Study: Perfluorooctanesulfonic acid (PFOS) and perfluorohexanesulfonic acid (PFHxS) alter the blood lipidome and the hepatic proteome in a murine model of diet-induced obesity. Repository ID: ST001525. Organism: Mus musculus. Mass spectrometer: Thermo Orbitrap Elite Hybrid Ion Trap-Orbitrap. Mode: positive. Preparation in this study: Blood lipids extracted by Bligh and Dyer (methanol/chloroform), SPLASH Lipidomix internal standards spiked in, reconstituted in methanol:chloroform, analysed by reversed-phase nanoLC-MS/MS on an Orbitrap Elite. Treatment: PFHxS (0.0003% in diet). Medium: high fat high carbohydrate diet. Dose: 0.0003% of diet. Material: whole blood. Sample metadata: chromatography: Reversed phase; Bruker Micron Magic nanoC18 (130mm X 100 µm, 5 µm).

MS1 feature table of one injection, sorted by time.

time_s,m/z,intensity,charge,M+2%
1663,721.421,7.0e2,-,-
1665,608.210,6.4e2,-,-
1668,432.091,5.9e3,1,-
1669,426.291,8.1e2,-,-
1669,529.072,7.5e2,-,-
1671,1114.288,6.4e2,-,-
1673,389.251,2.8e3,1,-
1673,452.870,1.9e3,-,-
1673,454.867,1.8e3,-,-
1673,450.873,9.5e2,-,-
1675,367.269,1.0e3,-,-
1675,421.329,6.9e2,-,-
1676,464.150,7.6e2,-,-
1679,554.176,5.9e3,1,-
1679,628.194,3.6e3,-,-
1679,356.073,2.7e3,-,-
1679,817.213,8.8e2,-,-
1679,1112.290,8.5e2,-,-
1679,359.064,7.9e2,-,-
1679,889.233,7.9e2,-,-
1679,1053.774,6.9e2,-,-
1681,517.160,7.3e2,-,-
1681,419.030,7.0e2,-,-
1682,443.141,1.2e3,-,-
1682,560.335,6.9e2,-,-
1684,594.340,9.7e2,-,-
1684,415.070,6.8e2,-,-
1686,403.150,9.0e2,-,-
1686,388.196,8.3e2,-,-
1687,415.052,2.1e3,-,-
1688,597.152,7.9e2,-,-
1688,489.089,7.3e2,-,-
1691,483.076,8.8e2,-,-
1691,365.157,8.3e2,-,-
1691,576.330,7.2e2,-,-
1691,425.157,7.0e2,-,-
1697,449.121,1.2e3,-,-
1697,442.301,8.1e2,-,-
1698,1185.308,1.2e3,-,-
1698,1188.307,1.1e3,-,-
1698,1111.289,8.4e2,1,88
1698,1260.329,7.6e2,-,-
1700,402.982,6.6e2,-,-
1701,387.199,1.4e3,-,-
1701,357.073,1.1e3,-,-
1701,524.371,6.4e2,-,-
1702,447.346,6.8e2,-,-
1705,595.154,5.5e3,-,-
1705,581.102,2.3e3,1,-
1705,596.132,1.5e3,-,-
1705,483.133,7.1e2,-,-
1706,371.315,3.3e3,-,-
1706,487.092,3.0e3,1,-
1706,394.301,2.7e3,-,-
1706,1114.288,7.2e2,-,-
1706,420.319,7.2e2,-,-
1706,414.073,7.2e2,-,-
1708,356.073,2.3e3,-,-
1708,1187.308,1.5e3,-,-
1708,489.071,1.1e3,-,-
1708,1186.309,1.1e3,-,-
1708,816.215,8.2e2,-,-
1708,1261.328,7.5e2,-,-
1708,487.109,7.3e2,-,-
1710,437.193,7.7e2,-,-
1710,473.040,6.5e2,-,-
1710,395.062,6.4e2,-,-
1713,464.894,8.2e2,-,-
1713,432.068,7.0e2,-,-
1714,407.204,6.9e2,-,-
1716,454.867,1.7e3,-,-
1716,522.114,8.7e2,-,-
1721,570.340,1.5e3,1,-
1721,608.452,7.0e2,-,-
1722,968.796,1.0e3,-,-
1727,383.168,8.5e2,-,-
1727,464.150,6.7e2,-,-
1728,608.210,7.1e2,-,-
1728,394.083,6.4e2,-,-
1732,375.095,7.1e2,-,-
1733,431.225,9.2e2,-,-
1733,436.879,8.1e2,-,-
1733,744.193,6.5e2,-,-
1734,1059.791,8.4e2,-,-
1738,433.889,7.7e2,-,-
1745,430.888,9.1e3,1,95
1745,428.891,4.7e3,1,-
1745,434.882,3.0e3,1,-
1745,450.873,1.2e3,-,-
1746,452.870,2.2e3,-,-
1746,524.117,7.2e2,-,-
1748,535.035,1.1e3,-,-
1749,353.157,7.2e2,-,-
1751,685.844,7.9e2,-,-
1751,493.030,7.7e2,-,-
1751,433.161,7.6e2,-,-
1753,523.140,7.7e2,-,-
1754,1053.774,7.4e2,-,-
1754,420.992,7.2e2,-,-
1757,709.825,7.7e2,-,-
